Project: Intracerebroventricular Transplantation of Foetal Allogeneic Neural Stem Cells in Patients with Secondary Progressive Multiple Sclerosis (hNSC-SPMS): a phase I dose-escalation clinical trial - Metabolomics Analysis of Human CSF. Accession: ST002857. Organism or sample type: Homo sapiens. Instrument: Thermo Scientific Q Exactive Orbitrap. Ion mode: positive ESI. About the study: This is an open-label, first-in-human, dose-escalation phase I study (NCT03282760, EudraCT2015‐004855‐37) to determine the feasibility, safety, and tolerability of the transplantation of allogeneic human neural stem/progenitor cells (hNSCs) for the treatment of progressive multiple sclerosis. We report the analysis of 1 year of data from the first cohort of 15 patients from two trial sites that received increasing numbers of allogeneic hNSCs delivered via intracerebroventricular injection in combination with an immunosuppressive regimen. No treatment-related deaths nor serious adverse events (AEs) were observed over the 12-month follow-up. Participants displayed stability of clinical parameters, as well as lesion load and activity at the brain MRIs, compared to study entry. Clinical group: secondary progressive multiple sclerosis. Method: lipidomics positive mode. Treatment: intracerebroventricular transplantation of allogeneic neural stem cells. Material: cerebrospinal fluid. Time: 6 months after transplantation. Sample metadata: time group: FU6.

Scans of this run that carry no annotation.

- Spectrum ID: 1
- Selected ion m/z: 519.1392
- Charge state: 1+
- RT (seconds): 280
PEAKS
106.081 64
118.159 59
119.880 72
299.061 100
324.709 61
344.195 57

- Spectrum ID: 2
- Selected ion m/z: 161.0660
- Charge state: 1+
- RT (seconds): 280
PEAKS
69.885 94
75.041 100
148.886 99

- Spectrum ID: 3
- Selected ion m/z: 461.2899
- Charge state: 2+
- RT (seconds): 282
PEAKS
50.227 34
51.362 28
51.907 36
55.042 36
61.018 37
64.308 38
73.919 36
81.864 37
109.013 38
111.944 53
112.098 44
134.134 43
135.081 100
183.189 45
187.931 45
209.118 96
482.316 53

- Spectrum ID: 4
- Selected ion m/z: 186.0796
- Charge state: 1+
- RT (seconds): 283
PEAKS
89.080 21
121.016 100
139.027 68
143.815 25
144.033 38

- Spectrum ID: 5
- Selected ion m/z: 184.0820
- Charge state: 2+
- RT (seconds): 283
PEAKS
101.009 6
119.019 100
137.030 61
142.035 41
160.046 20
161.066 11
179.076 8

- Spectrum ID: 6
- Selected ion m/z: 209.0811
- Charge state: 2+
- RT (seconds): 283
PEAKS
107.049 7
135.080 100
149.023 22
167.056 10

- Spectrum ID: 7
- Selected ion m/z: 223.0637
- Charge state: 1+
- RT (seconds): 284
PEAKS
64.906 15
201.090 18
223.063 100

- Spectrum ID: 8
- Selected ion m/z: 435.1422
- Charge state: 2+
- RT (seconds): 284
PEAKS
54.230 37
61.491 50
65.642 50
67.794 52
70.116 60
73.773 51
79.199 45
111.662 52
191.359 49
212.066 56
361.151 100
399.165 64
417.172 86

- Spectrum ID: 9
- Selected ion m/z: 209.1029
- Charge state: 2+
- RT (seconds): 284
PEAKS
107.050 9
135.080 100
149.023 23
167.055 12

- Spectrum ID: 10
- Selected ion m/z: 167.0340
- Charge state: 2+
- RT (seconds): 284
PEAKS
144.032 4
149.023 100
149.045 4
169.035 5

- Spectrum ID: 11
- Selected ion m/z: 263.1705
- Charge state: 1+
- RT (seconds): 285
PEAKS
101.009 7
101.951 4
119.019 93
137.030 59
161.040 14
161.066 100
179.052 13
179.076 77
203.112 6

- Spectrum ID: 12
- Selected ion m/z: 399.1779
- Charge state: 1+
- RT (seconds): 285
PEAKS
55.846 42
59.649 45
69.375 44
75.962 44
123.599 57
185.421 51
188.313 52
355.942 64
399.175 100

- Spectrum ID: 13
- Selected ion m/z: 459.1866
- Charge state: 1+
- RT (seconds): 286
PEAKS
77.023 44
122.017 52
128.107 54
226.782 62
361.148 100
399.167 64

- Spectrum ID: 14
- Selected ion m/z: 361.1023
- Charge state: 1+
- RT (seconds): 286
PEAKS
62.681 9
69.667 10
84.278 11
116.447 9
133.432 10
258.997 36
277.008 100
295.979 19

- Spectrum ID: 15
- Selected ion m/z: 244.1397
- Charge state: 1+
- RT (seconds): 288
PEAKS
101.009 10
119.019 100
137.030 67
142.035 57
160.045 26
161.066 74
179.076 73

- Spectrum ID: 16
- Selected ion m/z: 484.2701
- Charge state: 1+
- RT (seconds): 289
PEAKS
50.937 37
73.042 39
78.989 46
81.980 48
135.080 85
209.117 100

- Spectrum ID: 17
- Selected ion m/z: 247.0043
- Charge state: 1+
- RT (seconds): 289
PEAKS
95.053 6
104.993 22
124.087 100
140.004 7
205.988 18

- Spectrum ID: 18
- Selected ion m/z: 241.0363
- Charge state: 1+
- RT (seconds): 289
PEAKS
56.971 12
75.974 15
98.976 54
116.986 69
134.997 62
158.012 20
158.972 18
176.984 63
223.064 56
225.043 100

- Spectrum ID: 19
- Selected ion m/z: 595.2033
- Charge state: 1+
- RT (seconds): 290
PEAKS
53.994 29
59.061 100
185.805 41
405.699 42
520.754 39

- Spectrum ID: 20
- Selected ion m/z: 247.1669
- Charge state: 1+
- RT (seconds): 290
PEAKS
55.751 7
56.517 6
70.578 7
100.688 7
104.993 18
124.087 100
209.700 8

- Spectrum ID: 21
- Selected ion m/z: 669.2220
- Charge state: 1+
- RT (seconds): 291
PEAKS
51.406 54
53.619 58
59.061 100
65.503 57
68.562 56
84.379 59
93.805 64
116.387 65
120.389 71
270.711 67

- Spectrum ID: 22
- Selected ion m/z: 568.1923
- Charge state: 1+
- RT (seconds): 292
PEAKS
60.487 81
62.864 84
66.725 87
75.172 83
105.131 92
144.980 95
146.684 94
178.375 96
292.642 100

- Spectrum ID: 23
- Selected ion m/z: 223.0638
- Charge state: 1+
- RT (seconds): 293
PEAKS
173.169 10
197.212 10
209.013 16
223.063 100

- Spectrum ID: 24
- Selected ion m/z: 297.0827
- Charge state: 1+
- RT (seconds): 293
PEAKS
73.048 7
91.058 32
225.042 14
256.263 12
281.051 28
283.031 100

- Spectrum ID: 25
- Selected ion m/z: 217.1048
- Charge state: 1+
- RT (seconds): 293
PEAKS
81.936 13
90.886 13
217.105 100

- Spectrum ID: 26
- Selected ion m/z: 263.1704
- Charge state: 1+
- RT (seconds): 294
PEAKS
64.001 20
119.019 100
137.030 62
161.066 91
179.076 72
247.182 21

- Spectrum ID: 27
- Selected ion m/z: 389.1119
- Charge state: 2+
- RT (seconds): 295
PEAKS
55.968 61
57.768 53
61.702 57
70.971 53
101.718 73
110.828 68
117.283 90
131.536 58
200.130 74
212.168 71
223.064 100
225.042 99
288.543 62
344.595 64
371.552 73

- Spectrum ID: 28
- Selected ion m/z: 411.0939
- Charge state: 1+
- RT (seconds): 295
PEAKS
135.875 79
139.123 100
168.901 80
170.161 79
264.144 91
271.961 95

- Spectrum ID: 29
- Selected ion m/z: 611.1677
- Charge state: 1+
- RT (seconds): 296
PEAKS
66.985 59
68.089 52
285.010 87
309.193 70
355.073 100
502.464 68

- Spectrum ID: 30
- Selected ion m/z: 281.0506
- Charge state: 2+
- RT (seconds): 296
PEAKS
53.533 7
57.634 8
65.547 9
70.170 10
71.890 9
73.027 8
101.491 10
139.556 9
211.133 9
283.030 27
292.430 10
299.062 100
